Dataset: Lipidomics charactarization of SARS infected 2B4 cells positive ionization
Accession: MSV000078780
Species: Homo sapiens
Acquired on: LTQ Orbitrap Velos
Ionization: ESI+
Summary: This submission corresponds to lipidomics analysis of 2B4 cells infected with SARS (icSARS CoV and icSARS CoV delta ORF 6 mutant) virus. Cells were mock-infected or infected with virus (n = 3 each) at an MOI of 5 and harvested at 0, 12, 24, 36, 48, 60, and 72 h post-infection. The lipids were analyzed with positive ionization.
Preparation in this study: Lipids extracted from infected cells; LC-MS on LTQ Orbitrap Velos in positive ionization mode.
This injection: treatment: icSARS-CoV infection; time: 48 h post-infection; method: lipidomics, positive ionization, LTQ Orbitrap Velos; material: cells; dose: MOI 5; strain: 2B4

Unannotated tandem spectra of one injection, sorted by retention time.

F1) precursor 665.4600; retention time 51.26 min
strong (>30%): 496.2659 497.2690 552.3281 553.3321 609.3940
medium (5-30%): 440.2038 441.2057 495.2617 608.3873 665.4553
weak (<5%): 184.0721 439.2016 551.3263

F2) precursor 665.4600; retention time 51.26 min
strong (>30%): 609.3761
medium (5-30%): 552.3377 553.3416 608.4669
weak (<5%): 610.0359

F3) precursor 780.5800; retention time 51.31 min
strong (>30%): 364.2675 390.2711 392.2866 393.2884 417.3403 639.6013 762.6232
medium (5-30%): 184.0362 388.2920 389.2949 391.3127 394.2703 418.2964 421.3286

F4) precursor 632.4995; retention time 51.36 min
strong (>30%): 447.2021 503.2369 559.3854 577.3815 614.6570 615.4475
medium (5-30%): 265.2896 293.2575 341.3498 342.3590 347.3664 349.3136 558.6947 613.6691

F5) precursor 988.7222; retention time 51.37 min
strong (>30%): 970.7454
medium (5-30%): 627.3325 635.3109 639.8505 646.6802 689.8344 715.8019 788.5612 826.9777 905.8044 925.7913 942.2987 952.6954 971.8083

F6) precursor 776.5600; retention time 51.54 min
strong (>30%): 385.2948 392.3011
medium (5-30%): 184.0414 390.3105 392.9233 591.6066 635.6172 733.5822 758.6082
weak (<5%): 185.0302 387.3068

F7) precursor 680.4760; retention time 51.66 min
strong (>30%): 624.4904 662.6069
medium (5-30%): 184.0240 185.0414 311.3614 500.5453 568.4749 623.4993 663.5109
weak (<5%): 297.3549 309.3303 606.3952 625.2792 671.8782

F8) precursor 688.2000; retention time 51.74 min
strong (>30%): 343.0131 357.0656 359.0287 360.0265 361.0237 362.0232 363.0213
medium (5-30%): 149.0441 221.0830 225.0419 227.0372 345.0119 358.0662 431.0836

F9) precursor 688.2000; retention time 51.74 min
strong (>30%): 431.0886 432.0922 433.0865
medium (5-30%): 343.0037 343.9871 344.9909 356.0385 357.0632 358.0462 359.0635 429.0998 430.1033
weak (<5%): 341.0278 355.0593

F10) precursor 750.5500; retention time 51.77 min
strong (>30%): 364.2263 387.2782 390.2558 392.2715 732.5474
medium (5-30%): 184.0044 359.2402 361.2585 365.2106 609.5696 707.4995
weak (<5%): 184.9872

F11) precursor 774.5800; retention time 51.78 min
strong (>30%): 184.0154
medium (5-30%): 185.0041 390.2819 633.6022 731.5231
weak (<5%): 185.9867 385.2548 756.6411

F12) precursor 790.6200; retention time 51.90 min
strong (>30%): 184.0206
medium (5-30%): 185.0310 186.0195 605.6014 649.5753
weak (<5%): 747.5181

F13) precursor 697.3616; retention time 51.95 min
strong (>30%): 323.2860 680.2734
medium (5-30%): 305.2544 339.9769 641.4618
weak (<5%): 678.8589

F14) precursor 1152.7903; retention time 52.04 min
strong (>30%): 666.6815
medium (5-30%): 648.6535 828.7069 990.7543 1134.9573

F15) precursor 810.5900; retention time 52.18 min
strong (>30%): 184.0067 751.5312
medium (5-30%): 625.5363 627.5468 648.7328 655.5690 669.5920 750.6366
weak (<5%): 185.0361 752.4700

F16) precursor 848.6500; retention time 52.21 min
strong (>30%): 184.0052 707.6467
medium (5-30%): 663.6219 788.6206 789.5828 848.6503
weak (<5%): 526.3837 580.4550

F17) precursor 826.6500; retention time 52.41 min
strong (>30%): 184.0325 627.5811
medium (5-30%): 185.0273 641.7159 664.6656 685.6401 767.5768 783.6699
weak (<5%): 186.0712 766.6061 808.7274

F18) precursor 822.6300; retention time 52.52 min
strong (>30%): 184.0219 681.6075
medium (5-30%): 763.6047
weak (<5%): 185.0069 554.4003 762.5880

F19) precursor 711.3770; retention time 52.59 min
strong (>30%): 337.3163 694.2906
medium (5-30%): 319.3181 339.9888 655.5121
weak (<5%): 692.8494

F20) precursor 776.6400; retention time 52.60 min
strong (>30%): 184.0297
medium (5-30%): 185.0359 186.0425 385.2682 392.2838 733.5674 758.5826

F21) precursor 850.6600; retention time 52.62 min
strong (>30%): 184.0037
medium (5-30%): 184.9893 709.6222
weak (<5%): 577.5416 651.5225

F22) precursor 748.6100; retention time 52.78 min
strong (>30%): 184.0311
medium (5-30%): 185.0074 186.0211 364.2298 385.2607 607.6021
weak (<5%): 730.5262

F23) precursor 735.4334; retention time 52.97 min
strong (>30%): 184.0287 379.3656
medium (5-30%): 185.0111 321.9802 361.3662 718.3506

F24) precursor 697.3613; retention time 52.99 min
strong (>30%): 323.2795 641.4894 680.2517
medium (5-30%): 305.2441 339.9701 585.4944
weak (<5%): 678.9006

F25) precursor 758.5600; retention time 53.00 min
strong (>30%): 183.9897
medium (5-30%): 390.2565 391.2570 392.2768 419.2891 617.6046
weak (<5%): 418.2971 420.2903 596.6138 740.6068

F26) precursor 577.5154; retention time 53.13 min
strong (>30%): 239.1753 265.2172 321.2769
medium (5-30%): 123.0317 135.0431 137.0740 149.0929 151.0599 165.1205 221.2330 247.1894 313.2419 503.5121
weak (<5%): 569.1143

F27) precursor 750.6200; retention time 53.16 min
strong (>30%): 184.0253 364.2272 390.2602
medium (5-30%): 185.0053 186.0067 359.2401 361.2404 387.2775 392.2778 609.5414 732.5743
weak (<5%): 365.2164

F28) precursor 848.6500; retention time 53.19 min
strong (>30%): 184.0210
medium (5-30%): 552.3516 663.7364 707.6091 789.6149
weak (<5%): 788.5641

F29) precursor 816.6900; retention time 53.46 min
strong (>30%): 184.0012
medium (5-30%): 184.9865 185.9984 631.5656 797.7492 798.7104
weak (<5%): 757.5537

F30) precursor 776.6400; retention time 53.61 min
strong (>30%): 184.0352
medium (5-30%): 185.0133 186.0238 385.2677 392.2833 652.6544
weak (<5%): 390.2696 758.5762

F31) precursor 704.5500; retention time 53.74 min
strong (>30%): 392.2855
medium (5-30%): 184.0302 313.2493 364.2591 686.5851
weak (<5%): 341.3190 365.2480

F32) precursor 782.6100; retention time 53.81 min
strong (>30%): 421.3212 602.6064 620.6106
medium (5-30%): 184.0229 362.2748 390.2769 420.3350 422.3181 446.3396 590.6273 604.6247 641.5925 723.5272 764.6180

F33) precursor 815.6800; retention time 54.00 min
strong (>30%): 184.0319
medium (5-30%): 185.0175 186.0250 630.6459 797.7515

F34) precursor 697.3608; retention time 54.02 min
strong (>30%): 323.2930 680.3516
medium (5-30%): 305.2982 339.9855 573.4932 641.5232 678.9586 679.7244

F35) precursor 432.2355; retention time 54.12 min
strong (>30%): 415.2448
medium (5-30%): 318.9304 320.9497 321.9073 322.8996 344.0967 413.4282 414.2585
weak (<5%): 312.3397 313.2558 343.2901

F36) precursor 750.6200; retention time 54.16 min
strong (>30%): 184.0723
medium (5-30%): 185.0760 186.0766

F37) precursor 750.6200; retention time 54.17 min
strong (>30%): 184.0389 185.0421 364.2643 390.2878
medium (5-30%): 186.0251 361.2549 387.2945 392.2974 609.6420 626.6008 732.5922
weak (<5%): 359.3295 365.2874

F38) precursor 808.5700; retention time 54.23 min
strong (>30%): 628.6657 646.6580 667.6609
medium (5-30%): 184.0510 420.3478 421.3483 422.3592 616.6535 630.6747 749.5765 790.6968
weak (<5%): 388.3175

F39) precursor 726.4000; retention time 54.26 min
strong (>30%): 351.3448 352.3474 709.3843
medium (5-30%): 333.3884 334.3219 339.9719 340.9557 363.2873 364.2422 365.2354 366.2447 708.7307
weak (<5%): 667.5119 707.9888

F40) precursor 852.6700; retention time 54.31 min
strong (>30%): 183.9964
medium (5-30%): 184.9812 653.5996 711.6635 793.5970 835.5247 852.6791
weak (<5%): 579.5218 721.6948 770.6312 792.5763 834.7515

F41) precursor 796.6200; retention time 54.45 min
strong (>30%): 184.0124 655.5836 737.5926
medium (5-30%): 184.9501 613.5946 736.6424 753.5714
weak (<5%): 615.6465 616.6450 738.6227

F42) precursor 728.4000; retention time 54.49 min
strong (>30%): 351.3281 352.3424 390.2639 392.2860 710.7769 711.3981
medium (5-30%): 333.3033 334.3378 337.2930 339.2644 341.9534 353.3494 354.3157 669.5149

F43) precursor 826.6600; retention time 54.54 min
strong (>30%): 184.0145 627.5530 685.6362
medium (5-30%): 185.0154 767.5731 808.6509
weak (<5%): 641.5806

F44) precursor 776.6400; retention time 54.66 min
strong (>30%): 184.0311 392.2791
medium (5-30%): 185.0051 185.9972 385.2544 390.2585 591.5563 635.6074 652.7033 758.5949
weak (<5%): 387.2926 634.6927 733.5231

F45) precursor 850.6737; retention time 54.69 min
strong (>30%): 709.6295
medium (5-30%): 184.0140
weak (<5%): 710.3373

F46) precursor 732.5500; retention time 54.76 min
strong (>30%): 184.0262 591.6005
medium (5-30%): 392.2721 393.2897 394.2830
weak (<5%): 340.2778 714.6072

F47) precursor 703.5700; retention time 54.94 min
strong (>30%): 184.0130 364.2355 365.2498
medium (5-30%): 339.2397 340.2667 685.5913

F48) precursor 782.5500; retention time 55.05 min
strong (>30%): 184.0552 391.3085 392.3054 420.3318 641.5971 723.5325
medium (5-30%): 363.2791 390.3237 393.2987 421.3208 599.5316 602.6268 620.6179 764.6175

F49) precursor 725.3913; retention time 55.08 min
strong (>30%): 351.3427 708.2944
medium (5-30%): 333.3438 339.9864

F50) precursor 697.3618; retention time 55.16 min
strong (>30%): 323.2957 679.7817 680.3903
medium (5-30%): 305.2774 339.9836 641.4945
weak (<5%): 311.3562 573.5599

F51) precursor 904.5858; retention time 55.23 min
strong (>30%): 605.6237 768.7692 773.6343 886.6274 887.7935 904.5779
medium (5-30%): 183.9975 603.6201 721.8114 782.6229 787.7043 817.5609 822.5551 845.6541

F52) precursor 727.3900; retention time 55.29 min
strong (>30%): 351.3438 352.3321 353.3243 710.3464
medium (5-30%): 333.3791 334.3780 335.3926 340.0032 342.0444 364.3317 365.2928 586.6238 668.6239 709.1028

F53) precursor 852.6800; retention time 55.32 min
strong (>30%): 184.0213 711.6788
medium (5-30%): 185.0152 653.5721 709.6350 710.6888 794.6523 835.4818
weak (<5%): 579.6439 667.6419 792.6953 793.6112 834.5494

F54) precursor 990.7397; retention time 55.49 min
strong (>30%): 648.7191 666.6538 838.7044 854.6064 969.8412 972.6432 980.0955
medium (5-30%): 689.6246 719.6803 840.8282 877.5475 909.1230 930.4634 973.9772

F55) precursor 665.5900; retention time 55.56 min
strong (>30%): 496.2659 497.2689 553.3318
medium (5-30%): 184.0722 440.2035 441.2065 495.2613 552.3292 609.3928
weak (<5%): 439.1994 608.3954

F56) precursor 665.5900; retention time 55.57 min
strong (>30%): 609.3937 648.5729
medium (5-30%): 341.2473 342.2744 552.3178 553.3298 608.4172 630.5671 647.7155
weak (<5%): 363.2654 364.3427

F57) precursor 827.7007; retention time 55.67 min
strong (>30%): 183.9914
medium (5-30%): 628.5447 686.6202 809.6821
weak (<5%): 184.9905

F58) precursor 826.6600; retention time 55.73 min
strong (>30%): 183.9997 627.5633 685.6214
medium (5-30%): 684.6382
weak (<5%): 184.9836 683.5909 686.2524 767.5580

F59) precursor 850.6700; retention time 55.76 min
strong (>30%): 184.0099 709.6261
medium (5-30%): 790.6363 791.6274
weak (<5%): 577.5580 651.5687

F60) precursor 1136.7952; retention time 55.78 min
strong (>30%): 632.6924 1118.8405
medium (5-30%): 650.7305 794.7884 956.8497 974.7645
weak (<5%): 812.7754 1119.7277

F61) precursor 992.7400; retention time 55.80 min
strong (>30%): 856.5826 974.7917 975.7966 992.7319
medium (5-30%): 552.1226 619.9791 625.4886 763.4814 780.6624 811.9347 830.7537 838.8678 932.1743 976.5524

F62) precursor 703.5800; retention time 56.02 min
strong (>30%): 183.9959 364.2523 365.2519
medium (5-30%): 339.2675 340.2751 685.6047

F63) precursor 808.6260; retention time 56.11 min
strong (>30%): 184.0724 389.3030
medium (5-30%): 322.3453 420.3213
weak (<5%): 121.1006 264.2674 417.3337

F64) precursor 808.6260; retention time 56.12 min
strong (>30%): 389.2895 420.3287
medium (5-30%): 184.0169 392.2871 417.3174 628.6390 667.6197 749.5489 790.6548

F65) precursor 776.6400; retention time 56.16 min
strong (>30%): 184.0041 392.2847
medium (5-30%): 184.9864 186.0049 385.2516 387.2738 390.2553 591.5744 635.6118 652.6450 758.5530
weak (<5%): 733.5525

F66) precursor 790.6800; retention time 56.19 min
strong (>30%): 184.0351 605.5882
medium (5-30%): 185.0316 772.7288
weak (<5%): 649.5583

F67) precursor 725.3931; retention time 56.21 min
strong (>30%): 351.3399 364.2408 708.4005
medium (5-30%): 333.3185 339.9594 361.2615 362.2500 365.2391 666.5906 669.5034 707.7861

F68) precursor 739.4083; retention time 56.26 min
strong (>30%): 365.3305 722.2912
medium (5-30%): 339.9633 347.3242 603.5264
weak (<5%): 265.2017 378.2762 379.3637

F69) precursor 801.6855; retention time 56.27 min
strong (>30%): 184.0290
medium (5-30%): 184.9884 640.6810 661.7074 784.7210
weak (<5%): 759.5650

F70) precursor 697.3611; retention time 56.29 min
strong (>30%): 323.2920 680.2004
medium (5-30%): 305.3261 339.9869 573.5217 641.5862 678.7424
weak (<5%): 311.3362 599.5908

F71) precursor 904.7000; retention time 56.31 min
strong (>30%): 184.0182
medium (5-30%): 184.9712 186.0727 605.6798 721.8177 768.6754 887.7481 904.7069
weak (<5%): 592.5367 594.5966 603.4950 604.5613 782.7434 845.6412

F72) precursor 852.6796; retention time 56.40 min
strong (>30%): 183.9958 711.6528
medium (5-30%): 184.9514 653.6524 792.6581 793.6324 794.6996 835.5012
weak (<5%): 579.5193 710.6866

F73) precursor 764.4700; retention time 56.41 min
strong (>30%): 184.0724
medium (5-30%): 185.0760 186.0766 640.5966
weak (<5%): 146.9810 322.3444

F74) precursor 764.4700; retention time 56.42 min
strong (>30%): 184.0095 390.4134 408.4067 623.5306 747.3063
medium (5-30%): 185.0042 186.0155 322.0029 323.0085 378.2742 389.4242 407.4174 579.5406 640.6401

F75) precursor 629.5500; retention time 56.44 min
strong (>30%): 341.2964 342.3006
medium (5-30%): 264.2422 267.2764 271.2333 289.2312 343.2962 345.2515 537.5287 611.6087 612.6517
weak (<5%): 327.2632 555.4895 573.5314

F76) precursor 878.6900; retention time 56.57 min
strong (>30%): 184.0014
weak (<5%): 185.0044 592.4415 737.6869 761.6083

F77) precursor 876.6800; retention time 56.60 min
strong (>30%): 184.0055
medium (5-30%): 577.5342 603.6340 691.6895 735.7182
weak (<5%): 859.6428

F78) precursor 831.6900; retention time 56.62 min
strong (>30%): 183.9860 669.6551 813.6794
medium (5-30%): 184.9640
weak (<5%): 668.7015

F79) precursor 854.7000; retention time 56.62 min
strong (>30%): 184.0724
medium (5-30%): 185.0760
weak (<5%): 124.9991 186.0769

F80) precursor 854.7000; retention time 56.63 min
strong (>30%): 184.0065 795.6310 836.7281
medium (5-30%): 185.0016 655.6713 674.6478 692.7205 713.6217 794.6550 796.7037 811.5856 812.6071 837.5331
weak (<5%): 819.6962

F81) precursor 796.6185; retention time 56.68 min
strong (>30%): 184.0014 655.5837 737.5563
medium (5-30%): 392.2656 616.6363 634.6128
weak (<5%): 185.0023 523.4503 613.5770 736.5327 753.5435 778.5657

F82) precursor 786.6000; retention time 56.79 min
strong (>30%): 184.0410
medium (5-30%): 624.6683 645.6644
weak (<5%): 184.8221

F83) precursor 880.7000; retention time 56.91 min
strong (>30%): 184.0061
medium (5-30%): 184.9999 185.9809 863.6120
weak (<5%): 594.4883 739.7184 862.6794

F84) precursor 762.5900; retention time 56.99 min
strong (>30%): 184.0134
medium (5-30%): 185.0125 186.0010 577.5611 621.6159

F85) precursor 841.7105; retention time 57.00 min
strong (>30%): 184.0335
medium (5-30%): 656.6183 717.6357 823.7442
weak (<5%): 718.6475

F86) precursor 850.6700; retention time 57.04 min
strong (>30%): 184.0723 850.6697
weak (<5%): 119.1318 120.8968 132.1319 182.9698 205.0783 314.7000 447.1757 534.9811

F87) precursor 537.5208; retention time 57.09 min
strong (>30%): 225.1707 281.2023 519.9880
medium (5-30%): 99.0544 113.0670 127.0622 141.0418 155.0865 169.1166 183.1422 239.1555 263.2254 297.2429 504.0941

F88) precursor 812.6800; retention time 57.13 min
strong (>30%): 184.0723 264.2672 265.2705
medium (5-30%): 207.9969 252.2670 253.2705 266.2733 282.2776 283.2807 631.6182 632.6225 634.6359
weak (<5%): 185.0759 254.2740

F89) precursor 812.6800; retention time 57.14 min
strong (>30%): 631.6897 632.6555 649.6847 650.6506
medium (5-30%): 619.6810 620.6753 627.5938 630.7117 633.6553 634.6544 648.6834
weak (<5%): 184.0271 264.2275 265.2392

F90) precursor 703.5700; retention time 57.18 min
strong (>30%): 184.0290
medium (5-30%): 340.2656 364.2243 365.2476 685.5660
weak (<5%): 339.2695

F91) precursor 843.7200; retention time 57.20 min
strong (>30%): 184.0051 825.7213
medium (5-30%): 185.0021 186.0011 505.2411 824.7000
